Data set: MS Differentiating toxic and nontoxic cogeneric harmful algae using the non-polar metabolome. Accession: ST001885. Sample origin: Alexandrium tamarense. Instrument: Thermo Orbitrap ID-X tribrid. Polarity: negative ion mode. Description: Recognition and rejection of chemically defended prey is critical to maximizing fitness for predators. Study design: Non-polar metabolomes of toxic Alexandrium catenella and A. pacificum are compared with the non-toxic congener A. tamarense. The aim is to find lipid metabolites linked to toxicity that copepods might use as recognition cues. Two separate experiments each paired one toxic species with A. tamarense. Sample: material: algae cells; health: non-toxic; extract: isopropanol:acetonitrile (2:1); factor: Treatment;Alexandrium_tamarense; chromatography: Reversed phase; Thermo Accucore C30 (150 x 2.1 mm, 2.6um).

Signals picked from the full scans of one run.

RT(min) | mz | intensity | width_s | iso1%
2.44 | 908.574 | 1.3e5 | 4 | -
2.44 | 623.506 | 1.3e5 | 5 | -
2.44 | 603.365 | 1.1e5 | 2 | -
2.45 | 681.401 | 3.7e5 | 4 | 54
2.45 | 429.267 | 3.4e5 | 9 | -
2.45 | 826.533 | 2.6e5 | 6 | 51
2.45 | 947.502 | 2.5e5 | 4 | 57
2.45 | 156.981 | 2.4e5 | 11 | -
2.45 | 665.406 | 2.4e5 | 9 | -
2.45 | 618.364 | 2.3e5 | 3 | -
2.45 | 842.564 | 1.7e5 | 7 | -
2.45 | 845.416 | 1.4e5 | 3 | -
2.45 | 472.337 | 1.0e5 | 3 | -
2.46 | 475.358 | 2.8e5 | 2 | -
2.46 | 438.267 | 2.4e5 | 3 | -
2.46 | 862.569 | 1.8e5 | 4 | 65
2.46 | 604.349 | 1.7e5 | 2 | -
2.46 | 665.355 | 1.4e5 | 6 | -
2.46 | 1005.544 | 1.3e5 | 8 | -
2.46 | 204.989 | 9.9e4 | 7 | -
2.47 | 825.444 | 5.7e5 | 3 | -
2.47 | 1073.544 | 4.9e5 | 3 | 73
2.47 | 710.425 | 4.0e5 | 3 | 36
2.47 | 441.203 | 3.2e5 | 3 | -
2.47 | 910.569 | 3.0e5 | 3 | 65
2.47 | 623.142 | 2.1e5 | 3 | -
2.47 | 831.491 | 1.6e5 | 6 | 48
2.47 | 653.344 | 1.3e5 | 2 | -
2.47 | 621.377 | 1.2e5 | 2 | -
2.48 | 970.627 | 5.3e5 | 4 | 64
2.48 | 695.453 | 5.0e5 | 4 | 58
2.48 | 952.546 | 4.9e5 | 4 | 107
2.48 | 903.526 | 4.1e5 | 4 | 42
2.48 | 405.268 | 3.0e5 | 4 | -
2.48 | 709.407 | 1.6e5 | 2 | -
2.48 | 259.002 | 1.3e5 | 8 | -
2.48 | 653.427 | 1.2e5 | 4 | -
2.48 | 391.001 | 1.1e5 | 11 | -
2.49 | 948.585 | 6.2e5 | 7 | 58
2.49 | 930.575 | 4.3e5 | 3 | 46
2.49 | 755.470 | 3.4e5 | 3 | -
2.49 | 1860.093 | 2.3e5 | 6 | 108
2.49 | 1135.571 | 2.1e5 | 3 | 49
2.49 | 929.542 | 1.9e5 | 5 | 122
2.49 | 935.502 | 1.4e5 | 3 | -
2.49 | 613.395 | 1.4e5 | 9 | -
2.49 | 778.496 | 1.3e5 | 3 | -
2.49 | 291.008 | 1.2e5 | 8 | -
2.49 | 423.007 | 1.1e5 | 10 | -
2.49 | 455.014 | 1.0e5 | 7 | -
2.49 | 905.577 | 9.9e4 | 6 | -
2.49 | 405.016 | 9.8e4 | 7 | -
2.50 | 848.553 | 4.5e5 | 7 | 47
2.50 | 595.421 | 3.7e5 | 4 | 33
2.50 | 485.349 | 2.7e5 | 7 | 33
2.50 | 683.416 | 2.6e5 | 6 | 38
2.50 | 548.361 | 2.4e5 | 4 | 38
2.50 | 1299.639 | 2.2e5 | 4 | 56
2.50 | 659.391 | 1.8e5 | 9 | 66
2.50 | 631.396 | 1.7e5 | 4 | -
2.50 | 345.104 | 1.2e5 | 9 | -
2.50 | 703.443 | 1.0e5 | 10 | -
2.50 | 857.574 | 9.9e4 | 3 | -
2.51 | 657.376 | 4.0e5 | 4 | 43
2.51 | 830.543 | 2.7e5 | 4 | 51
2.51 | 913.601 | 2.2e5 | 5 | 55
2.51 | 524.278 | 1.7e5 | 3 | -
2.51 | 355.019 | 1.4e5 | 8 | -
2.51 | 856.438 | 1.0e5 | 3 | -
2.52 | 403.264 | 6.3e5 | 3 | 28
2.52 | 742.444 | 4.7e5 | 4 | 46
2.52 | 781.420 | 3.3e5 | 3 | 46
2.52 | 744.454 | 2.4e5 | 4 | 50
2.52 | 897.570 | 2.3e5 | 14 | 65
2.52 | 912.561 | 1.7e5 | 6 | -
2.52 | 513.381 | 1.1e5 | 4 | -
2.52 | 833.423 | 1.1e5 | 3 | -
2.52 | 192.989 | 1.0e5 | 12 | -
2.52 | 482.350 | 9.7e4 | 2 | -
2.52 | 969.574 | 9.7e4 | 7 | 68
2.53 | 962.637 | 6.0e5 | 3 | 52
2.53 | 327.290 | 5.7e5 | 3 | 30
2.53 | 898.606 | 3.5e5 | 3 | 63
2.53 | 995.192 | 2.3e5 | 3 | -
2.53 | 311.259 | 2.2e5 | 6 | -
2.53 | 796.501 | 2.1e5 | 3 | 60
2.53 | 667.421 | 2.1e5 | 7 | 45
2.53 | 1109.171 | 1.7e5 | 3 | -
2.53 | 1565.963 | 1.7e5 | 32 | -
2.53 | 815.509 | 1.3e5 | 4 | -
2.53 | 518.327 | 1.3e5 | 3 | -
2.53 | 680.393 | 1.2e5 | 2 | -
2.53 | 487.020 | 1.1e5 | 7 | -
2.53 | 627.411 | 1.1e5 | 4 | -
2.53 | 881.636 | 1.0e5 | 5 | -
2.54 | 772.454 | 6.0e5 | 4 | 51
2.54 | 517.310 | 5.8e5 | 3 | 31
2.54 | 299.099 | 2.9e5 | 7 | -
2.54 | 641.315 | 2.7e5 | 4 | 32
2.54 | 521.328 | 2.0e5 | 4 | 39
2.54 | 776.383 | 2.0e5 | 3 | -
2.54 | 1019.590 | 1.5e5 | 6 | 64
2.54 | 819.490 | 1.1e5 | 7 | 60
2.54 | 865.544 | 1.1e5 | 8 | -
2.55 | 829.475 | 6.2e5 | 4 | -
2.55 | 1075.560 | 6.2e5 | 3 | 67
2.55 | 1137.586 | 6.2e5 | 3 | 70
2.55 | 772.501 | 4.8e5 | 3 | 54
2.55 | 951.553 | 4.5e5 | 3 | 47
2.55 | 488.266 | 3.3e5 | 3 | -
2.55 | 555.329 | 1.6e5 | 3 | -
2.55 | 978.572 | 1.2e5 | 3 | -
2.55 | 581.329 | 1.0e5 | 3 | -
2.55 | 917.542 | 6.0e5 | 3 | 50
2.55 | 1029.569 | 2.6e5 | 4 | 49
2.55 | 961.582 | 2.6e5 | 3 | 53
2.55 | 1465.970 | 1.9e5 | 13 | 29
2.55 | 641.107 | 1.7e5 | 3 | -
2.55 | 880.595 | 1.4e5 | 3 | -
2.55 | 879.559 | 1.2e5 | 3 | -
2.55 | 471.312 | 1.1e5 | 3 | -
2.55 | 761.500 | 9.5e4 | 4 | 68
2.56 | 961.518 | 5.9e5 | 3 | 61
2.56 | 499.365 | 4.8e5 | 4 | 37
2.56 | 655.396 | 1.9e5 | 7 | -
2.56 | 327.254 | 1.6e5 | 3 | -
2.56 | 874.569 | 1.6e5 | 4 | 61
2.56 | 742.467 | 1.0e5 | 3 | -
2.56 | 803.496 | 1.0e5 | 6 | 45
2.57 | 970.627 | 4.6e5 | 4 | 56
2.57 | 684.451 | 4.3e5 | 4 | 45
2.57 | 613.385 | 2.3e5 | 3 | 50
2.57 | 485.433 | 1.2e5 | 4 | -
2.57 | 629.381 | 9.8e4 | 6 | -
2.58 | 508.365 | 3.6e5 | 8 | 31
2.58 | 911.586 | 2.4e5 | 6 | 43
2.58 | 1623.924 | 2.3e5 | 3 | 112
2.58 | 919.547 | 2.2e5 | 5 | -
2.58 | 837.548 | 2.0e5 | 5 | 59
2.58 | 685.433 | 1.9e5 | 4 | 56
2.58 | 928.513 | 1.8e5 | 3 | -
2.58 | 903.657 | 1.7e5 | 3 | -
2.58 | 837.456 | 1.6e5 | 3 | -
2.58 | 650.464 | 1.6e5 | 4 | -
2.58 | 1711.955 | 1.4e5 | 3 | 76
2.58 | 731.474 | 1.2e5 | 4 | -
2.58 | 999.514 | 1.2e5 | 4 | -
2.58 | 484.365 | 1.2e5 | 3 | -
2.58 | 1010.566 | 1.1e5 | 4 | -
2.58 | 771.425 | 1.1e5 | 6 | -
2.58 | 534.308 | 1.0e5 | 3 | -
2.58 | 681.458 | 9.8e4 | 8 | -
2.59 | 1087.495 | 6.2e5 | 3 | 74
2.59 | 1856.031 | 5.5e5 | 3 | 75
2.59 | 927.511 | 5.1e5 | 2 | 46
2.59 | 1685.940 | 3.9e5 | 3 | 86
2.59 | 990.506 | 2.5e5 | 3 | 66
2.59 | 641.380 | 2.1e5 | 3 | 44
2.59 | 653.380 | 1.5e5 | 4 | -
2.59 | 709.432 | 1.4e5 | 3 | -
2.59 | 785.506 | 1.1e5 | 4 | -
2.59 | 928.498 | 9.5e4 | 4 | -
2.60 | 872.535 | 6.3e5 | 3 | 87
2.60 | 655.421 | 5.5e5 | 3 | 38
2.60 | 872.574 | 2.5e5 | 4 | 51
2.60 | 1091.578 | 2.3e5 | 3 | 43
2.60 | 903.515 | 1.9e5 | 3 | -
2.60 | 669.437 | 1.8e5 | 4 | 51
2.60 | 425.306 | 1.6e5 | 4 | -
2.60 | 786.485 | 1.5e5 | 2 | -
2.60 | 1034.578 | 1.3e5 | 4 | -
2.60 | 869.575 | 1.3e5 | 5 | 54
2.60 | 868.507 | 1.0e5 | 3 | -
2.60 | 1045.587 | 1.0e5 | 3 | -
2.60 | 681.413 | 1.0e5 | 3 | -
2.61 | 810.516 | 3.9e5 | 3 | 48
2.61 | 423.384 | 3.1e5 | 4 | -
2.61 | 573.355 | 2.9e5 | 3 | -
2.61 | 831.491 | 2.4e5 | 3 | 83
2.61 | 481.427 | 1.9e5 | 8 | -
2.61 | 896.590 | 1.5e5 | 4 | 66
2.61 | 768.482 | 1.3e5 | 3 | -
2.61 | 920.550 | 1.2e5 | 5 | -
2.61 | 693.437 | 1.1e5 | 4 | -
2.61 | 1765.953 | 9.8e4 | 4 | -
2.62 | 619.345 | 5.8e5 | 3 | 20
2.62 | 475.328 | 5.7e5 | 3 | 29
2.62 | 477.344 | 3.2e5 | 3 | -
2.62 | 1665.959 | 2.0e5 | 8 | -
2.62 | 299.259 | 1.8e5 | 5 | -
2.62 | 786.450 | 1.3e5 | 5 | -
2.62 | 373.010 | 1.3e5 | 11 | -
2.62 | 896.538 | 1.2e5 | 4 | -
2.63 | 729.178 | 4.7e5 | 2 | -
2.63 | 159.975 | 4.1e5 | 3 | -
2.63 | 1162.920 | 4.0e5 | 4 | 20
2.63 | 1009.208 | 3.9e5 | 3 | -
2.63 | 499.322 | 2.9e5 | 2 | -
2.63 | 377.312 | 2.3e5 | 3 | -
2.63 | 453.395 | 2.1e5 | 3 | -
2.63 | 1033.575 | 2.0e5 | 8 | -
2.63 | 495.443 | 1.6e5 | 7 | -
2.63 | 886.554 | 1.6e5 | 2 | -
2.63 | 1212.916 | 1.5e5 | 6 | -
2.63 | 909.545 | 1.0e5 | 3 | -
2.64 | 1014.535 | 5.2e5 | 3 | 72
2.64 | 1859.049 | 3.3e5 | 2 | -
2.64 | 773.448 | 3.3e5 | 3 | 34
2.64 | 761.488 | 2.8e5 | 3 | -
2.64 | 735.449 | 2.7e5 | 7 | -
2.64 | 895.554 | 2.0e5 | 5 | -
2.64 | 890.531 | 1.7e5 | 3 | 65
2.64 | 723.484 | 1.5e5 | 3 | -
2.64 | 231.932 | 1.5e5 | 2 | -
2.64 | 767.510 | 1.2e5 | 4 | -
2.64 | 367.285 | 1.2e5 | 5 | -
2.64 | 1894.064 | 1.1e5 | 3 | 67
2.64 | 739.418 | 1.1e5 | 4 | -
2.65 | 721.420 | 3.8e5 | 5 | 51
2.65 | 597.391 | 1.6e5 | 6 | -
2.65 | 967.907 | 1.2e5 | 5 | -
2.66 | 255.233 | 2.4e5 | 4 | -
2.66 | 899.586 | 1.6e5 | 4 | -
2.67 | 1185.768 | 4.2e5 | 3 | 60
2.67 | 992.522 | 3.3e5 | 6 | -
2.67 | 929.512 | 3.1e5 | 3 | 70
2.67 | 173.436 | 3.1e5 | 5 | -
2.67 | 755.474 | 2.4e5 | 5 | -
2.67 | 905.531 | 1.5e5 | 7 | -
2.67 | 788.486 | 1.4e5 | 4 | -
2.67 | 902.549 | 2.2e5 | 4 | 71
2.67 | 585.400 | 1.2e5 | 5 | -
2.68 | 993.525 | 3.4e5 | 4 | -
2.68 | 1003.527 | 1.5e5 | 4 | -
2.68 | 839.520 | 1.4e5 | 7 | -
2.68 | 987.532 | 9.8e4 | 4 | -
2.68 | 673.344 | 9.8e4 | 5 | -
2.69 | 748.429 | 3.5e5 | 4 | 50
2.69 | 837.549 | 3.3e5 | 4 | 61
2.69 | 966.917 | 2.4e5 | 5 | -
2.69 | 984.261 | 2.2e5 | 6 | -
2.69 | 672.488 | 1.8e5 | 4 | -
2.69 | 883.591 | 1.5e5 | 6 | -
2.69 | 985.278 | 1.3e5 | 5 | -
2.69 | 992.487 | 1.0e5 | 6 | -
2.70 | 909.570 | 2.7e5 | 4 | -
2.70 | 860.376 | 1.6e5 | 4 | -
2.70 | 1975.057 | 1.5e5 | 6 | -
2.70 | 736.452 | 1.4e5 | 6 | -
2.70 | 653.427 | 1.1e5 | 3 | -
2.70 | 673.407 | 1.0e5 | 3 | -
2.71 | 669.458 | 2.7e5 | 4 | 41
2.71 | 762.409 | 1.9e5 | 2 | -
2.71 | 479.338 | 1.6e5 | 3 | -
2.71 | 930.514 | 1.6e5 | 3 | -
2.71 | 687.448 | 1.1e5 | 3 | -
2.72 | 465.305 | 4.2e5 | 4 | 35
2.72 | 1017.471 | 1.2e5 | 4 | -
2.72 | 503.390 | 1.0e5 | 3 | -
2.72 | 665.406 | 1.0e5 | 3 | -
2.72 | 832.558 | 9.9e4 | 4 | -
2.72 | 1062.926 | 9.8e4 | 3 | -
2.73 | 1303.670 | 6.5e5 | 3 | 64
2.73 | 729.433 | 6.4e5 | 3 | 35
2.73 | 522.381 | 5.4e5 | 3 | 36
2.73 | 732.434 | 4.7e5 | 3 | -
2.73 | 853.580 | 4.2e5 | 5 | 58
2.73 | 769.466 | 4.2e5 | 4 | 53
2.73 | 853.478 | 3.9e5 | 3 | 64
2.73 | 508.365 | 3.7e5 | 3 | 37
2.73 | 685.407 | 3.6e5 | 4 | 39
2.73 | 697.407 | 3.5e5 | 6 | -
2.73 | 676.464 | 3.1e5 | 3 | -
2.73 | 719.453 | 2.9e5 | 10 | 54
2.73 | 734.413 | 2.6e5 | 3 | -
2.73 | 576.430 | 2.2e5 | 3 | -
2.73 | 713.402 | 2.1e5 | 4 | -
2.73 | 1212.917 | 2.0e5 | 8 | -
2.73 | 869.575 | 2.0e5 | 2 | -
2.73 | 581.369 | 1.9e5 | 3 | -
2.73 | 736.405 | 1.9e5 | 3 | -
2.73 | 746.414 | 1.9e5 | 2 | -
2.73 | 551.469 | 1.7e5 | 4 | -
2.73 | 715.418 | 1.7e5 | 4 | -
2.73 | 643.396 | 1.6e5 | 3 | -
2.73 | 1262.913 | 9.6e4 | 3 | -
2.74 | 774.516 | 5.7e5 | 3 | 45
2.74 | 913.601 | 5.1e5 | 3 | 64
2.74 | 159.975 | 5.0e5 | 3 | -
2.74 | 381.174 | 4.9e5 | 2 | -
2.74 | 809.449 | 4.7e5 | 3 | 39
2.74 | 443.368 | 4.6e5 | 3 | -
2.74 | 683.428 | 3.4e5 | 4 | 46
2.74 | 492.370 | 3.3e5 | 2 | -
2.74 | 737.464 | 3.1e5 | 2 | 51
2.74 | 857.506 | 3.1e5 | 3 | 52
2.74 | 781.525 | 2.6e5 | 2 | -
2.74 | 1023.224 | 2.1e5 | 3 | -
2.74 | 745.512 | 1.9e5 | 3 | -
2.74 | 293.176 | 1.9e5 | 4 | -
2.74 | 869.506 | 1.9e5 | 2 | 36
2.74 | 156.981 | 1.8e5 | 6 | -
2.74 | 927.617 | 1.7e5 | 2 | -
2.74 | 911.586 | 1.6e5 | 3 | -
2.74 | 698.503 | 1.5e5 | 2 | 56
2.74 | 681.412 | 1.5e5 | 3 | -
2.74 | 281.249 | 1.4e5 | 4 | -
2.74 | 684.488 | 1.4e5 | 2 | -
2.74 | 951.533 | 1.3e5 | 2 | -
2.74 | 867.559 | 1.3e5 | 2 | -
2.74 | 776.424 | 1.3e5 | 5 | -
2.74 | 776.480 | 1.3e5 | 2 | -
2.74 | 669.412 | 1.2e5 | 2 | -
2.74 | 854.564 | 1.1e5 | 4 | -
2.74 | 695.391 | 1.0e5 | 3 | -
2.74 | 727.417 | 1.0e5 | 2 | -
2.75 | 1131.753 | 5.0e5 | 2 | -
2.75 | 738.457 | 4.7e5 | 3 | 48
2.75 | 637.386 | 4.7e5 | 3 | 45
2.75 | 668.511 | 4.7e5 | 3 | 45
2.75 | 876.585 | 4.6e5 | 3 | -
2.75 | 757.466 | 4.2e5 | 3 | 48
2.75 | 997.501 | 3.5e5 | 2 | 46
2.75 | 839.564 | 2.0e5 | 3 | 80
2.75 | 696.488 | 1.4e5 | 4 | -
2.75 | 881.575 | 1.2e5 | 8 | -
2.75 | 825.472 | 9.8e4 | 8 | -
2.76 | 507.222 | 3.8e5 | 2 | -
2.77 | 1566.932 | 2.6e5 | 4 | 69
2.77 | 273.187 | 1.8e5 | 6 | -
2.77 | 663.365 | 1.7e5 | 3 | -
2.77 | 1646.922 | 1.2e5 | 4 | -
2.77 | 710.485 | 1.1e5 | 6 | -
2.78 | 1531.923 | 6.2e5 | 4 | 130
2.78 | 804.925 | 4.1e5 | 4 | -
2.78 | 818.083 | 3.3e5 | 4 | -
2.78 | 173.436 | 3.1e5 | 4 | -
2.78 | 1582.949 | 2.7e5 | 4 | -
2.78 | 805.915 | 2.0e5 | 4 | -
2.78 | 819.098 | 1.6e5 | 4 | -
2.78 | 989.548 | 1.3e5 | 4 | -
2.78 | 851.564 | 3.2e5 | 7 | 42
2.78 | 202.993 | 2.2e5 | 4 | -
2.78 | 824.315 | 1.8e5 | 4 | -
2.78 | 798.911 | 1.7e5 | 4 | -
2.78 | 698.410 | 1.6e5 | 8 | -
2.78 | 671.428 | 1.5e5 | 5 | -
2.78 | 825.341 | 1.2e5 | 3 | -
2.79 | 509.277 | 2.3e5 | 4 | -
2.79 | 859.577 | 2.2e5 | 3 | -
2.79 | 1567.904 | 2.0e5 | 4 | -
2.79 | 1176.771 | 1.7e5 | 3 | -
2.79 | 841.474 | 1.3e5 | 6 | -
2.80 | 623.453 | 3.7e5 | 7 | 44
2.80 | 839.459 | 2.8e5 | 3 | 51
2.80 | 923.447 | 2.7e5 | 4 | -
2.80 | 457.401 | 2.6e5 | 3 | -
2.80 | 766.449 | 2.0e5 | 5 | -
2.80 | 1645.919 | 1.8e5 | 4 | -
2.80 | 869.484 | 1.5e5 | 3 | -
2.80 | 835.467 | 1.5e5 | 6 | -
2.80 | 1142.622 | 1.5e5 | 2 | -
2.80 | 847.521 | 1.4e5 | 4 | -
2.80 | 1783.505 | 1.3e5 | 6 | -
2.80 | 914.587 | 9.5e4 | 4 | -
2.81 | 666.495 | 4.4e5 | 4 | 38
2.81 | 800.533 | 3.2e5 | 3 | 60
2.81 | 924.585 | 2.6e5 | 3 | -
2.81 | 866.470 | 2.6e5 | 4 | -
2.81 | 858.574 | 2.1e5 | 8 | -
2.81 | 837.461 | 1.9e5 | 3 | -
2.81 | 871.522 | 1.7e5 | 4 | -
2.81 | 914.388 | 1.0e5 | 3 | -
2.82 | 850.548 | 5.2e5 | 2 | 50
2.82 | 682.526 | 3.9e5 | 6 | 44
2.82 | 1013.548 | 3.3e5 | 3 | -
2.82 | 947.578 | 3.1e5 | 4 | 38
2.82 | 877.588 | 2.8e5 | 8 | -
2.82 | 838.547 | 2.7e5 | 3 | 68
2.82 | 869.611 | 2.0e5 | 4 | -
2.82 | 299.099 | 1.8e5 | 4 | -
2.82 | 541.412 | 1.7e5 | 2 | -
2.83 | 715.418 | 6.3e5 | 3 | 66
2.83 | 721.469 | 5.3e5 | 3 | 34
2.83 | 683.474 | 2.9e5 | 3 | -
2.83 | 915.599 | 2.9e5 | 3 | 70
2.83 | 523.474 | 2.4e5 | 2 | -
2.83 | 967.665 | 2.1e5 | 2 | 67
2.83 | 831.526 | 1.9e5 | 2 | -
2.83 | 723.423 | 1.9e5 | 4 | -
2.83 | 702.480 | 1.7e5 | 2 | -
2.84 | 1771.032 | 4.8e5 | 3 | -
2.84 | 1269.768 | 2.6e5 | 4 | -
2.84 | 1631.026 | 2.2e5 | 4 | -
2.84 | 763.480 | 1.7e5 | 2 | -
2.84 | 637.432 | 1.0e5 | 2 | -
2.85 | 767.471 | 5.8e5 | 3 | 25
2.85 | 931.689 | 5.3e5 | 4 | 65
2.85 | 1569.962 | 2.8e5 | 3 | 90
2.85 | 728.457 | 2.2e5 | 6 | -
